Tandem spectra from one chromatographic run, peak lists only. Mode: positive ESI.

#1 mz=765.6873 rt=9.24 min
765.685 / 100; 748.713 / 8; 703.600 / 1; 683.633 / 1; 680.619 / 8; 678.670 / 1; 666.680 / 6; 660.670 / 1; 648.662 / 3; 624.519 / 1; 624.499 / 1; 529.553 / 1; 522.518 / 1; 494.489 / 1; 59.063 / 13

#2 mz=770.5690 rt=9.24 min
770.563 / 100; 735.624 / 2; 727.509 / 2; 688.654 / 3; 629.544 / 86; 617.544 / 3; 603.528 / 3; 471.352 / 4; 341.304 / 5; 184.074 / 3

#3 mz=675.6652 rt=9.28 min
675.662 / 9; 658.637 / 6; 642.885 / 3; 642.671 / 8; 642.482 / 11; 642.285 / 13; 642.114 / 2; 642.070 / 7; 641.922 / 3; 641.719 / 3; 641.692 / 8; 640.625 / 100; 638.577 / 5; 360.351 / 41; 281.285 / 3

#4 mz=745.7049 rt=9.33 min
745.703 / 81; 630.547 / 3; 606.580 / 3; 606.549 / 9; 604.537 / 52; 603.553 / 3; 603.525 / 7; 592.550 / 4; 592.533 / 7; 551.629 / 100; 550.626 / 19; 472.347 / 3; 446.333 / 3; 444.324 / 4; 443.315 / 3; 355.414 / 13; 354.407 / 12; 184.071 / 4; 88.077 / 33

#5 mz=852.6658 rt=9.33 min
835.731 / 15; 817.724 / 18; 793.611 / 4; 711.629 / 4; 658.644 / 4; 607.520 / 2; 605.547 / 2; 593.512 / 4; 591.524 / 3; 581.505 / 3; 580.496 / 3; 579.498 / 11; 578.493 / 5; 577.516 / 41; 575.503 / 9; 565.507 / 13; 563.501 / 56; 561.484 / 21; 553.468 / 7; 552.469 / 4; 551.495 / 9; 549.485 / 15; 547.470 / 4; 537.482 / 6; 535.471 / 31; 195.036 / 100; 116.968 / 5

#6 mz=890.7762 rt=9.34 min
890.774 / 92; 873.747 / 13; 855.740 / 52; 837.727 / 6; 619.525 / 12; 617.511 / 4; 605.539 / 2; 603.533 / 81; 601.518 / 18; 599.501 / 3; 593.510 / 4; 591.496 / 100; 590.483 / 3; 577.513 / 6; 576.509 / 2; 575.502 / 27; 573.486 / 26; 549.486 / 5; 339.290 / 3; 253.216 / 2

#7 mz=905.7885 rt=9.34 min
905.785 / 100; 888.757 / 2; 870.759 / 25; 852.743 / 1; 847.713 / 1; 616.534 / 2; 604.538 / 3; 603.531 / 3; 602.521 / 2; 601.517 / 1; 591.492 / 1; 590.525 / 2; 589.515 / 1; 588.507 / 7; 587.503 / 4; 576.508 / 1; 575.501 / 1; 573.492 / 1; 503.106 / 1; 429.089 / 6; 415.035 / 1; 355.070 / 4; 341.016 / 2; 295.103 / 1; 281.049 / 1; 221.086 / 1; 195.036 / 1; 59.063 / 4

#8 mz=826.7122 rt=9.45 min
826.708 / 100; 809.690 / 12; 808.743 / 4; 767.600 / 3; 581.472 / 2; 579.534 / 2; 565.517 / 4; 553.443 / 40; 551.501 / 83; 537.491 / 5; 525.411 / 3; 522.524 / 2; 441.320 / 5; 184.072 / 3; 129.055 / 2

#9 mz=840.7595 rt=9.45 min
840.758 / 50; 823.737 / 17; 805.726 / 9; 579.534 / 2; 577.519 / 2; 567.493 / 8; 566.486 / 4; 565.496 / 2; 553.507 / 2; 552.511 / 2; 551.503 / 100; 549.487 / 67; 521.455 / 4; 313.275 / 3

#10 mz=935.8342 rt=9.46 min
932.824 / 5; 901.801 / 5; 900.775 / 33; 884.779 / 92; 882.757 / 16; 866.767 / 12; 758.634 / 15; 757.635 / 6; 744.630 / 5; 741.631 / 12; 636.536 / 6; 618.517 / 64; 617.516 / 32; 604.537 / 100; 603.534 / 49; 602.521 / 91; 601.519 / 48; 578.527 / 5; 577.513 / 5; 494.387 / 5; 493.387 / 5; 340.291 / 5; 339.291 / 8; 195.036 / 6; 100.113 / 8; 59.063 / 7

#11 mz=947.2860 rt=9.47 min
947.281 / 100; 944.273 / 1; 943.815 / 3; 929.757 / 3; 912.735 / 1; 911.817 / 1; 911.770 / 1; 895.756 / 1; 887.536 / 1; 884.557 / 1; 753.645 / 4; 753.629 / 2; 659.550 / 1; 655.542 / 1; 641.522 / 1; 629.535 / 1; 604.535 / 2; 603.544 / 2; 603.520 / 2; 601.522 / 1; 601.504 / 1; 578.529 / 1; 339.296 / 1; 217.017 / 1; 195.035 / 2; 101.115 / 1; 100.112 / 6; 59.063 / 7

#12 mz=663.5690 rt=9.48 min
663.567 / 100; 645.670 / 9; 645.621 / 4; 607.392 / 7; 551.339 / 4; 551.313 / 3; 495.264 / 10; 439.199 / 2; 397.421 / 2; 396.417 / 2; 383.147 / 2; 381.347 / 2; 381.315 / 4; 369.354 / 52; 340.291 / 4; 339.286 / 3; 295.227 / 16; 287.274 / 2; 277.218 / 6; 267.289 / 2; 266.283 / 3; 259.243 / 1; 257.236 / 2; 233.223 / 2; 203.177 / 2; 173.135 / 1; 161.132 / 1; 147.118 / 2

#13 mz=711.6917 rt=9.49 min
694.642 / 6; 676.630 / 100; 440.422 / 3; 438.402 / 5; 437.397 / 3; 429.371 / 2; 426.406 / 4; 425.398 / 2; 412.387 / 18; 411.380 / 13; 340.294 / 15; 339.290 / 14; 326.278 / 2; 325.278 / 3; 314.278 / 3; 313.273 / 4

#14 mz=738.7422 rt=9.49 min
721.651 / 5; 703.649 / 26; 549.487 / 31; 535.472 / 3; 521.456 / 100; 507.439 / 5; 495.441 / 18; 493.425 / 85; 479.410 / 3; 467.409 / 70; 465.392 / 19; 439.378 / 31; 438.402 / 5; 341.299 / 3; 340.294 / 5; 339.291 / 3; 211.205 / 2; 183.174 / 2

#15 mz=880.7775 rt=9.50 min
877.952 / 3; 863.756 / 52; 845.757 / 47; 798.731 / 3; 733.590 / 4; 607.517 / 4; 606.529 / 4; 605.541 / 77; 604.535 / 59; 603.535 / 26; 593.528 / 7; 592.543 / 3; 591.532 / 60; 589.516 / 45; 581.468 / 44; 580.464 / 40; 579.520 / 3; 579.460 / 13; 577.517 / 62; 575.502 / 33; 565.517 / 17; 563.503 / 100; 561.486 / 7; 551.501 / 7; 549.484 / 7; 468.341 / 5; 339.291 / 2; 59.063 / 4

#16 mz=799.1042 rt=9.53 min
799.102 / 15; 605.075 / 29; 587.065 / 4; 411.046 / 100; 393.037 / 3; 217.018 / 54

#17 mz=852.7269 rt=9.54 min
835.717 / 18; 834.764 / 4; 817.725 / 3; 770.644 / 3; 711.619 / 4; 705.575 / 3; 607.532 / 7; 605.547 / 6; 593.514 / 6; 591.533 / 7; 581.477 / 5; 579.495 / 100; 578.515 / 4; 577.518 / 91; 565.498 / 31; 563.504 / 10; 553.443 / 21; 551.499 / 37; 551.432 / 8; 549.490 / 3; 537.487 / 6; 535.475 / 2; 523.471 / 4; 467.343 / 2; 441.318 / 3; 184.073 / 2

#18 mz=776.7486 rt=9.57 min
776.740 / 100; 758.737 / 31; 589.517 / 1; 575.499 / 3; 573.485 / 2; 561.488 / 4; 547.471 / 6; 545.456 / 4; 540.536 / 22; 538.520 / 3; 535.473 / 3; 533.455 / 5; 522.524 / 63; 521.458 / 2; 520.509 / 5; 519.441 / 4; 512.501 / 3; 507.439 / 12; 505.426 / 10; 504.514 / 6; 494.494 / 9; 491.411 / 3; 479.409 / 4; 477.393 / 5; 302.306 / 3; 284.296 / 6; 266.285 / 3; 256.263 / 2

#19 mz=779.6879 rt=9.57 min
779.685 / 100; 762.671 / 1; 762.633 / 1; 761.750 / 5; 761.653 / 1; 758.765 / 1; 744.623 / 13; 680.693 / 1; 543.546 / 1; 542.536 / 2; 541.529 / 1; 540.536 / 1; 536.467 / 1; 525.539 / 4; 524.529 / 4; 523.526 / 3; 522.526 / 3; 510.454 / 1; 509.446 / 1; 507.431 / 1; 492.344 / 1; 474.333 / 2; 473.335 / 1; 284.298 / 1; 237.044 / 1; 222.049 / 1; 221.049 / 2; 59.063 / 12

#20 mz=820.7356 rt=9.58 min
820.734 / 85; 803.767 / 100; 803.680 / 2; 802.764 / 2; 785.756 / 11; 762.598 / 3; 743.627 / 2; 547.467 / 2; 541.536 / 2; 539.518 / 4; 538.522 / 4; 523.527 / 7; 523.475 / 3; 522.523 / 5; 521.510 / 9; 520.506 / 6; 100.113 / 12

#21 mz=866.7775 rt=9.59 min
866.768 / 100; 849.744 / 18; 831.741 / 11; 621.542 / 2; 605.547 / 2; 593.509 / 26; 592.499 / 10; 591.532 / 15; 579.531 / 32; 579.461 / 2; 578.522 / 10; 577.519 / 82; 575.501 / 16; 567.487 / 19; 566.485 / 14; 565.483 / 18; 551.501 / 10; 549.487 / 24; 547.472 / 4; 521.444 / 2; 520.442 / 2; 339.290 / 3; 313.274 / 3

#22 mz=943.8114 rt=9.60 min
943.806 / 100; 926.783 / 6; 908.775 / 31; 656.571 / 1; 654.547 / 1; 646.539 / 1; 644.531 / 6; 643.529 / 3; 630.552 / 3; 629.541 / 2; 628.540 / 3; 627.534 / 2; 626.522 / 2; 625.516 / 2; 620.531 / 2; 619.528 / 2; 618.514 / 2; 606.548 / 2; 605.549 / 1; 604.541 / 7; 603.534 / 4; 602.519 / 2; 578.533 / 1; 576.510 / 1; 339.286 / 1; 196.038 / 4; 195.036 / 15; 59.062 / 1

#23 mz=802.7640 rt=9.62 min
802.756 / 100; 785.663 / 4; 784.753 / 58; 608.667 / 2; 587.504 / 2; 573.485 / 3; 561.487 / 4; 559.473 / 4; 548.539 / 2; 547.468 / 8; 545.459 / 3; 540.536 / 11; 538.520 / 5; 533.455 / 7; 531.440 / 9; 522.524 / 31; 520.508 / 15; 519.446 / 2; 517.423 / 2; 507.443 / 4; 505.424 / 4; 504.512 / 3; 503.407 / 3; 502.499 / 10; 479.410 / 3; 284.296 / 3; 264.270 / 11; 184.073 / 3

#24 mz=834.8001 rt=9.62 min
817.745 / 98; 603.535 / 5; 577.519 / 19; 575.502 / 17; 563.522 / 7; 562.519 / 3; 561.450 / 3; 551.500 / 5; 549.487 / 73; 547.471 / 9; 535.491 / 100; 534.488 / 53; 521.454 / 11; 339.289 / 3; 313.276 / 2; 309.279 / 3; 100.113 / 3; 88.077 / 5; 59.063 / 3

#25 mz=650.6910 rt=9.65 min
650.691 / 100; 648.477 / 1; 633.650 / 3; 633.625 / 4; 633.546 / 2; 632.637 / 46; 615.547 / 1; 614.621 / 3; 592.669 / 1; 592.639 / 17; 551.603 / 2; 551.575 / 2; 524.467 / 1; 480.556 / 4; 369.353 / 6; 368.339 / 3; 367.341 / 4; 341.298 / 1; 311.264 / 1; 300.328 / 1; 282.281 / 2; 264.269 / 21; 252.267 / 4; 149.128 / 1; 59.063 / 16

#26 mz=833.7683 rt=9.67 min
816.744 / 74; 562.517 / 7; 560.505 / 4; 536.505 / 5; 534.488 / 100; 532.467 / 3; 309.279 / 2; 59.062 / 3

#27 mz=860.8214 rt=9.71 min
843.712 / 44; 825.693 / 9; 719.688 / 2; 603.533 / 21; 601.519 / 4; 589.477 / 6; 587.467 / 6; 577.519 / 100; 575.503 / 80; 573.487 / 5; 569.457 / 3; 563.513 / 6; 561.505 / 8; 561.455 / 10; 560.503 / 5; 549.488 / 79; 547.472 / 16; 543.438 / 3; 535.492 / 4; 534.492 / 3; 339.290 / 10; 313.274 / 9; 311.259 / 3; 231.174 / 2; 184.074 / 3; 100.113 / 8; 88.077 / 5; 59.063 / 2

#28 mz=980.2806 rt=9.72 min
980.278 / 100; 977.125 / 1; 963.719 / 1; 963.248 / 2; 963.212 / 1; 894.740 / 1; 786.662 / 1; 786.603 / 4; 785.650 / 1; 605.552 / 1; 603.524 / 1; 577.525 / 1; 575.502 / 1; 503.107 / 10; 489.046 / 1; 429.091 / 12; 415.038 / 2; 369.122 / 1; 359.026 / 1; 355.071 / 9; 341.018 / 4; 299.060 / 1; 295.105 / 2; 281.052 / 7; 266.998 / 1; 221.085 / 4; 207.030 / 1; 195.038 / 1

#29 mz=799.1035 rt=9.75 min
799.105 / 16; 781.767 / 3; 605.075 / 32; 587.063 / 4; 411.047 / 100; 393.036 / 3; 217.018 / 57

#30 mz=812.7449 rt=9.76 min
812.741 / 100; 753.526 / 1; 730.705 / 1; 730.639 / 10; 627.535 / 3; 618.622 / 1; 553.508 / 2; 525.476 / 3; 524.473 / 2; 197.083 / 1; 184.074 / 31

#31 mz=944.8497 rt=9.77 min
927.787 / 49; 909.784 / 100; 891.781 / 6; 673.573 / 4; 671.564 / 4; 657.577 / 5; 655.565 / 7; 647.558 / 16; 645.541 / 73; 644.533 / 13; 643.528 / 13; 631.564 / 34; 629.548 / 37; 627.534 / 17; 625.514 / 4; 621.544 / 10; 620.533 / 6; 619.530 / 30; 617.512 / 20; 605.544 / 20; 604.538 / 11; 603.531 / 30; 601.518 / 20; 599.505 / 5; 577.519 / 4; 575.502 / 5; 339.289 / 6; 195.036 / 14

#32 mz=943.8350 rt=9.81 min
926.785 / 21; 923.764 / 3; 908.773 / 16; 656.571 / 2; 644.534 / 15; 643.531 / 5; 632.565 / 2; 630.552 / 2; 622.492 / 4; 620.532 / 5; 619.528 / 3; 618.520 / 2; 606.554 / 3; 604.540 / 7; 603.534 / 6; 598.494 / 6; 597.488 / 4; 592.500 / 3; 195.037 / 100; 116.969 / 5

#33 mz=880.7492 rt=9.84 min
880.743 / 100; 863.706 / 13; 862.793 / 2; 798.667 / 13; 649.519 / 1; 637.518 / 2; 621.485 / 1; 611.504 / 1; 609.487 / 5; 607.529 / 19; 605.548 / 12; 593.511 / 9; 591.529 / 1; 583.470 / 1; 581.472 / 4; 579.506 / 28; 577.511 / 2; 565.516 / 4; 563.505 / 2; 561.489 / 3; 559.471 / 2; 551.502 / 4; 547.471 / 4; 535.472 / 8; 507.440 / 3; 311.260 / 1; 237.113 / 1; 197.081 / 3

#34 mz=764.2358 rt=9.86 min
747.696 / 12; 746.766 / 14; 745.741 / 5; 729.676 / 100; 729.613 / 4; 623.504 / 10; 601.528 / 4; 579.534 / 13; 577.522 / 3; 551.519 / 2; 549.489 / 8; 547.476 / 11; 521.451 / 18; 519.462 / 8; 519.429 / 4; 495.440 / 13; 493.431 / 11; 492.439 / 6; 491.409 / 6; 465.443 / 7; 465.424 / 19; 465.396 / 4; 367.330 / 4; 353.316 / 2; 339.285 / 28; 325.276 / 3; 185.080 / 6; 184.073 / 20

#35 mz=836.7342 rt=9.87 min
836.724 / 100; 819.766 / 32; 801.803 / 1; 797.656 / 3; 605.552 / 1; 579.534 / 2; 577.516 / 20; 565.533 / 1; 565.485 / 1; 563.520 / 6; 563.466 / 3; 562.518 / 3; 551.503 / 33; 549.487 / 19; 545.458 / 1; 537.505 / 16; 536.500 / 7; 535.489 / 8; 534.486 / 4; 523.469 / 13; 521.453 / 2; 313.271 / 2; 184.072 / 1; 100.113 / 1; 88.077 / 6; 59.063 / 1

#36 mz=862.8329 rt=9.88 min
845.775 / 37; 603.534 / 50; 591.505 / 3; 589.481 / 4; 577.518 / 100; 575.503 / 69; 571.473 / 2; 563.520 / 31; 563.467 / 5; 562.521 / 14; 549.487 / 36; 547.472 / 4; 339.290 / 3; 313.275 / 3; 88.077 / 20; 59.063 / 2

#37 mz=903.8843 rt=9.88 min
886.750 / 6; 885.849 / 3; 821.651 / 12; 804.778 / 100; 797.663 / 8; 786.772 / 38; 649.503 / 2; 630.512 / 4; 629.519 / 2; 621.487 / 4; 619.532 / 4; 618.522 / 3; 606.543 / 3; 605.538 / 6; 604.538 / 9; 603.527 / 5; 593.513 / 3; 590.520 / 3; 578.521 / 3; 547.476 / 7; 540.537 / 11; 522.525 / 29; 502.495 / 3; 339.292 / 2; 264.267 / 5; 184.073 / 4; 100.112 / 5; 59.062 / 4

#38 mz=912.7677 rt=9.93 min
912.767 / 100; 895.818 / 1; 895.735 / 14; 877.723 / 6; 731.577 / 3; 639.492 / 1; 629.543 / 1; 627.530 / 4; 625.522 / 1; 613.531 / 1; 613.479 / 4; 605.550 / 2; 603.533 / 35; 601.518 / 7; 599.506 / 2; 595.467 / 1; 589.482 / 1; 577.514 / 13; 575.499 / 1; 549.482 / 1; 523.471 / 3; 339.289 / 3; 313.269 / 1; 275.200 / 1; 257.188 / 1; 184.071 / 1; 100.113 / 2; 88.077 / 1

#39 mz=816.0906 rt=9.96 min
816.087 / 3; 813.079 / 3; 799.689 / 4; 798.772 / 16; 798.054 / 5; 797.709 / 2; 604.030 / 3; 603.021 / 2; 575.506 / 6; 573.483 / 10; 551.498 / 3; 549.485 / 13; 547.473 / 56; 545.457 / 7; 543.440 / 7; 535.474 / 3; 519.441 / 2; 517.428 / 3; 516.514 / 56; 428.010 / 3; 427.017 / 4; 264.271 / 3; 250.253 / 12; 195.038 / 3; 185.078 / 4; 184.074 / 100; 125.000 / 3; 86.099 / 2

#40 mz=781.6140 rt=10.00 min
779.205 / 5; 764.682 / 6; 592.535 / 5; 578.521 / 34; 577.516 / 13; 564.505 / 53; 563.502 / 21; 550.490 / 61; 549.486 / 27; 538.491 / 23; 537.485 / 12; 536.475 / 96; 535.471 / 44; 524.474 / 15; 523.469 / 8; 522.459 / 66; 521.456 / 32; 510.459 / 100; 509.456 / 55; 508.444 / 84; 507.440 / 47; 496.444 / 35; 495.439 / 22; 494.427 / 13; 493.421 / 9; 482.428 / 54; 481.425 / 34; 480.412 / 4

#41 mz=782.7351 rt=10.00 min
579.526 / 32; 578.521 / 18; 565.509 / 49; 564.507 / 39; 551.494 / 60; 550.492 / 41; 549.490 / 11; 539.495 / 19; 538.491 / 15; 537.479 / 90; 536.475 / 70; 535.471 / 19; 525.480 / 12; 524.476 / 12; 523.463 / 66; 522.459 / 51; 521.455 / 15; 511.462 / 92; 510.460 / 88; 509.450 / 100; 508.445 / 73; 507.443 / 22; 497.447 / 34; 496.443 / 33; 495.435 / 21; 483.431 / 47; 482.429 / 52; 481.424 / 21

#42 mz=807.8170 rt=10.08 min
790.697 / 6; 590.521 / 12; 578.522 / 20; 577.519 / 8; 576.506 / 19; 575.502 / 7; 564.506 / 39; 563.502 / 17; 562.491 / 38; 561.487 / 17; 550.491 / 42; 549.486 / 20; 548.475 / 31; 547.471 / 15; 538.491 / 13; 537.486 / 6; 536.475 / 100; 535.471 / 51; 534.460 / 32; 533.456 / 16; 523.527 / 7; 522.460 / 41; 521.456 / 24; 520.443 / 7; 510.459 / 16; 509.455 / 9; 508.444 / 41; 507.440 / 24

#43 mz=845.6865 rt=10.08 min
843.024 / 5; 828.714 / 25; 810.704 / 7; 628.536 / 4; 604.537 / 17; 603.533 / 7; 602.522 / 17; 601.517 / 7; 600.506 / 13; 599.502 / 5; 578.521 / 5; 576.503 / 100; 575.501 / 69; 574.489 / 66; 573.487 / 39; 572.475 / 10; 571.472 / 5; 550.491 / 27; 549.487 / 15; 548.475 / 32; 547.471 / 19; 546.459 / 53; 545.456 / 35; 522.460 / 34; 521.457 / 23; 339.290 / 6; 312.262 / 4; 311.259 / 7

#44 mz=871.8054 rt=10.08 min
868.960 / 7; 854.730 / 75; 836.719 / 16; 628.537 / 13; 626.523 / 7; 604.539 / 6; 602.522 / 31; 601.517 / 15; 600.506 / 100; 599.504 / 50; 598.490 / 6; 576.506 / 73; 575.503 / 40; 574.490 / 94; 573.487 / 52; 572.476 / 52; 571.472 / 27; 550.491 / 10; 549.486 / 6; 548.476 / 72; 547.472 / 45; 546.457 / 6; 522.459 / 7; 339.290 / 8; 312.263 / 8; 311.259 / 14; 289.254 / 6; 261.222 / 6

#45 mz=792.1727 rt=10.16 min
651.556 / 4; 651.528 / 34; 575.507 / 11; 551.504 / 10; 549.497 / 28; 547.504 / 10; 547.470 / 38; 523.468 / 57; 521.461 / 100; 519.434 / 19; 509.573 / 10; 508.578 / 13; 493.441 / 26; 492.520 / 33; 490.496 / 3; 184.083 / 21; 184.070 / 3

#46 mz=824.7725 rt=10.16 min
822.085 / 2; 807.723 / 9; 607.542 / 9; 606.540 / 11; 605.537 / 6; 604.535 / 2; 581.529 / 7; 580.526 / 12; 579.516 / 41; 578.511 / 48; 577.506 / 29; 576.505 / 10; 553.498 / 64; 552.495 / 100; 551.490 / 96; 550.485 / 67; 549.476 / 32; 548.475 / 10; 547.480 / 2; 527.485 / 3; 526.480 / 6; 525.468 / 41; 524.463 / 66; 523.461 / 58; 522.457 / 28; 521.455 / 5; 239.228 / 2

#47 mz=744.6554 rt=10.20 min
744.653 / 14; 603.535 / 11; 508.580 / 100; 376.394 / 4; 237.083 / 6

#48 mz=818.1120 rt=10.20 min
800.766 / 21; 760.580 / 41; 603.534 / 22; 575.506 / 27; 575.492 / 13; 573.481 / 13; 565.517 / 29; 551.505 / 35; 549.484 / 93; 547.473 / 65; 547.454 / 14; 546.552 / 11; 545.456 / 30; 537.487 / 43; 535.496 / 16; 535.472 / 17; 523.471 / 36; 521.454 / 30; 519.445 / 14; 518.526 / 92; 517.421 / 13; 516.512 / 47; 509.456 / 100; 504.517 / 13; 495.451 / 15; 250.254 / 11; 185.075 / 15; 184.073 / 54

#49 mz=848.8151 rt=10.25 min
846.029 / 6; 831.734 / 21; 813.720 / 5; 605.541 / 33; 604.538 / 24; 603.528 / 24; 602.523 / 12; 601.518 / 3; 579.525 / 16; 578.521 / 14; 577.508 / 100; 576.505 / 92; 575.499 / 58; 574.491 / 26; 573.488 / 7; 551.494 / 48; 550.491 / 45; 549.479 / 77; 548.475 / 68; 547.472 / 25; 523.466 / 4; 522.459 / 3; 340.294 / 5; 339.291 / 5; 313.272 / 4; 312.263 / 4; 311.259 / 3; 237.222 / 3

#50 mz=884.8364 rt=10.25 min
881.931 / 4; 867.742 / 35; 866.831 / 19; 849.729 / 6; 627.531 / 5; 625.519 / 7; 615.533 / 12; 613.518 / 46; 611.504 / 8; 601.517 / 4; 599.503 / 19; 589.519 / 16; 587.503 / 15; 585.488 / 41; 577.516 / 4; 575.503 / 100; 573.487 / 7; 563.504 / 27; 561.487 / 48; 549.484 / 6; 547.473 / 6; 339.290 / 9; 325.273 / 3; 311.259 / 8; 289.252 / 3; 275.238 / 7; 257.227 / 5; 191.180 / 3

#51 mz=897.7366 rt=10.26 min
880.745 / 100; 862.733 / 12; 652.537 / 13; 628.537 / 68; 627.534 / 32; 626.520 / 54; 625.518 / 23; 624.506 / 73; 623.503 / 36; 602.521 / 14; 600.505 / 27; 599.499 / 14; 598.491 / 51; 597.488 / 28; 578.522 / 31; 577.517 / 17; 576.506 / 94; 575.502 / 58; 574.491 / 96; 573.488 / 59; 552.506 / 94; 551.503 / 65; 550.491 / 72; 549.487 / 47; 340.293 / 10; 339.291 / 18; 313.274 / 19; 311.253 / 13

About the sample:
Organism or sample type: Homo sapiens
Strain: HepG2
Material: cultured liver cells
Method: positive mode QTOF
Title: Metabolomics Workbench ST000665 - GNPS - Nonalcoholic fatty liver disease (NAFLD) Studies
